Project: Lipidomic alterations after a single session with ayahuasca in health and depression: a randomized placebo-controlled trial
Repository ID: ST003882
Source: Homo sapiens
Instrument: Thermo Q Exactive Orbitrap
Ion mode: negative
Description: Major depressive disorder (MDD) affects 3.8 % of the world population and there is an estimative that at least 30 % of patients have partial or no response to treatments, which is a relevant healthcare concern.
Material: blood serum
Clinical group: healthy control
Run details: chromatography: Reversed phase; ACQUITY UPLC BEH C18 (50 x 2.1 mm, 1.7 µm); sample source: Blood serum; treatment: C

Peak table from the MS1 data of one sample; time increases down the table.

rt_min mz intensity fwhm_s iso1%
9.58 828.282 9.7e4 6 -
9.58 526.331 8.2e4 9 -
9.60 301.980 1.2e5 14 -
9.60 209.067 1.0e5 6 -
9.60 503.286 9.4e4 6 -
9.61 259.155 1.5e5 4 -
9.61 574.965 1.0e5 7 -
9.61 345.192 8.5e4 14 -
9.62 345.156 1.3e5 12 -
9.62 512.328 1.1e5 14 -
9.62 231.087 1.0e5 6 -
9.62 148.970 9.7e4 9 -
9.63 336.964 1.5e5 12 -
9.63 802.265 1.3e5 5 -
9.63 269.013 1.2e5 34 -
9.63 309.032 1.2e5 6 -
9.63 343.176 1.1e5 16 -
9.63 465.042 1.0e5 3 -
9.63 149.061 8.2e4 9 -
9.63 478.933 7.9e4 8 -
9.64 280.974 1.4e5 17 -
9.64 282.252 8.6e4 8 -
9.65 239.096 1.3e5 14 -
9.65 687.309 1.1e5 7 -
9.65 317.197 1.1e5 5 -
9.65 246.994 9.7e4 9 -
9.65 127.076 7.5e4 6 -
9.67 183.033 1.9e5 39 -
9.67 361.012 1.2e5 21 -
9.67 255.124 1.2e5 11 -
9.67 621.001 1.0e5 11 -
9.67 459.261 8.9e4 4 -
9.68 378.059 1.4e5 21 -
9.68 122.033 9.1e4 7 -
9.68 229.108 8.5e4 7 -
9.69 375.166 1.5e5 31 -
9.69 245.997 1.4e5 8 -
9.69 173.045 1.0e5 9 -
9.69 465.575 1.0e5 9 -
9.70 681.303 1.5e5 6 -
9.70 227.129 1.4e5 14 -
9.70 126.905 1.3e5 11 -
9.70 301.011 1.3e5 22 -
9.70 463.329 1.1e5 8 -
9.70 532.982 7.4e4 7 -
9.72 568.353 1.4e5 13 -
9.72 558.302 1.4e5 15 -
9.72 633.326 1.3e5 18 -
9.72 371.171 1.3e5 9 -
9.72 347.171 1.2e5 5 -
9.72 100.934 1.1e5 9 -
9.72 684.597 9.8e4 7 -
9.72 375.203 9.2e4 4 -
9.72 399.202 8.5e4 5 -
9.73 378.985 1.2e5 25 -
9.73 469.312 1.1e5 10 -
9.73 227.093 9.2e4 14 -
9.74 313.931 2.5e5 66 -
9.74 637.306 1.3e5 29 -
9.74 224.993 1.3e5 16 -
9.74 336.952 1.3e5 9 -
9.74 204.026 1.3e5 10 -
9.74 112.002 1.2e5 8 -
9.74 270.252 9.8e4 7 -
9.74 525.310 9.1e4 6 -
9.74 317.197 8.7e4 4 -
9.77 280.974 1.6e5 23 -
9.77 285.135 1.1e5 7 -
9.77 669.258 8.3e4 10 -
9.77 453.395 6.8e4 5 -
9.78 174.992 1.8e5 13 -
9.78 364.889 1.3e5 23 -
9.78 287.150 7.9e4 5 -
9.79 465.431 1.0e5 12 -
9.79 213.114 8.6e4 4 -
9.80 285.207 1.7e5 42 -
9.80 141.092 1.1e5 3 -
9.80 363.042 1.0e5 4 -
9.81 353.343 2.1e5 44 -
9.81 448.997 1.1e5 19 -
9.81 141.054 1.1e5 8 -
9.81 684.597 1.0e5 4 -
9.82 437.276 1.3e5 22 -
9.82 209.067 1.2e5 5 -
9.82 315.181 1.1e5 4 -
9.82 475.255 1.1e5 8 -
9.82 431.030 9.6e4 22 -
9.84 217.087 1.7e5 21 -
9.84 425.053 1.2e5 8 -
9.84 472.917 8.6e4 10 -
9.85 457.999 1.4e5 41 -
9.85 733.551 1.4e5 12 -
9.85 219.999 1.1e5 7 -
9.86 516.935 1.3e5 17 -
9.86 255.124 1.1e5 11 -
9.86 224.023 1.1e5 4 -
9.86 459.261 1.1e5 15 -
9.87 141.012 2.5e5 15 -
9.87 377.004 1.5e5 14 -
9.87 229.144 1.3e5 35 -
9.87 217.108 1.3e5 10 -
9.87 341.233 9.0e4 7 -
9.87 156.005 8.2e4 7 -
9.89 389.182 1.5e5 11 -
9.89 512.328 1.2e5 6 -
9.89 445.244 1.0e5 19 -
9.90 698.329 1.7e5 20 -
9.90 463.328 1.3e5 7 -
9.90 252.979 1.3e5 36 -
9.90 619.568 1.3e5 6 -
9.90 239.095 1.3e5 5 -
9.91 497.315 2.5e5 26 -
9.91 229.108 1.3e5 11 -
9.91 490.251 1.3e5 7 -
9.91 287.912 1.2e5 40 -
9.91 173.118 1.2e5 23 -
9.91 257.052 9.6e4 11 -
9.91 333.156 9.3e4 10 -
9.92 671.296 2.5e5 20 -
9.92 283.192 1.4e5 6 -
9.92 122.033 1.3e5 10 -
9.92 278.001 1.1e5 19 -
9.92 804.263 9.3e4 7 -
9.94 558.302 1.7e5 7 -
9.94 268.902 1.6e5 23 -
9.94 159.103 1.2e5 12 -
9.94 403.234 9.5e4 9 -
9.94 216.004 9.3e4 3 -
9.95 826.561 3.1e5 20 -
9.95 603.306 1.5e5 9 -
9.95 134.865 1.3e5 31 -
9.95 659.550 1.1e5 5 -
9.95 118.041 1.0e5 5 -
9.96 644.558 3.1e5 12 -
9.97 653.584 2.4e5 9 -
9.97 363.043 1.3e5 8 -
9.97 361.187 1.3e5 8 -
9.97 371.171 1.2e5 5 -
9.97 669.257 1.1e5 8 -
9.97 303.145 1.1e5 13 -
9.99 583.381 3.2e5 14 -
9.99 264.946 1.2e5 10 -
10.00 645.553 2.7e5 9 -
10.00 169.017 1.2e5 5 -
10.00 661.526 1.1e5 9 -
10.01 200.174 1.5e5 21 -
10.01 131.071 1.2e5 13 -
10.01 209.067 1.0e5 7 -
10.02 343.176 1.4e5 16 -
10.03 843.586 2.9e5 17 -
10.03 174.992 1.3e5 4 -
10.03 817.534 1.3e5 9 -
10.03 317.197 1.1e5 8 -
10.06 998.565 2.1e5 18 -
10.06 300.263 1.7e5 8 -
10.06 341.196 1.7e5 7 -
10.06 217.108 1.6e5 11 -
10.06 327.254 1.6e5 34 -
10.06 496.890 1.2e5 7 -
10.06 389.182 1.1e5 5 -
10.07 300.081 2.1e5 25 -
10.07 509.316 1.6e5 18 -
10.07 140.972 1.4e5 31 -
10.08 621.582 2.2e5 18 -
10.08 298.156 2.0e5 5 -
10.08 168.020 1.9e5 41 -
10.09 742.337 1.6e5 7 -
10.11 228.045 2.5e5 31 -
10.11 550.529 2.0e5 15 -
10.12 585.331 3.7e5 38 44
10.12 828.282 1.7e5 21 -
10.12 215.129 1.7e5 29 -
10.12 285.271 1.4e5 26 -
10.12 371.208 1.3e5 9 -
10.13 360.017 1.4e5 7 -
10.13 194.989 1.3e5 7 -
10.14 380.033 3.7e5 88 -
10.14 257.103 2.1e5 37 -
10.14 804.262 1.9e5 13 -
10.14 301.166 1.8e5 39 -
10.14 713.300 1.3e5 7 -
10.14 475.255 1.3e5 6 -
10.15 409.405 3.3e5 28 -
10.15 141.011 2.6e5 20 -
10.15 378.059 2.2e5 18 -
10.15 180.067 1.8e5 70 -
10.15 224.023 1.8e5 7 -
10.15 437.276 1.8e5 14 -
10.15 473.281 1.1e5 4 -
10.17 563.284 2.0e5 23 -
10.17 843.586 1.8e5 5 -
10.17 512.329 1.5e5 17 -
10.17 224.993 1.3e5 8 -
10.17 331.176 1.3e5 4 -
10.17 113.061 1.3e5 11 -
10.18 487.290 1.9e5 5 -
10.18 234.158 1.5e5 9 -
10.18 259.119 1.4e5 13 -
10.18 141.024 1.4e5 5 -
10.18 227.165 1.4e5 7 -
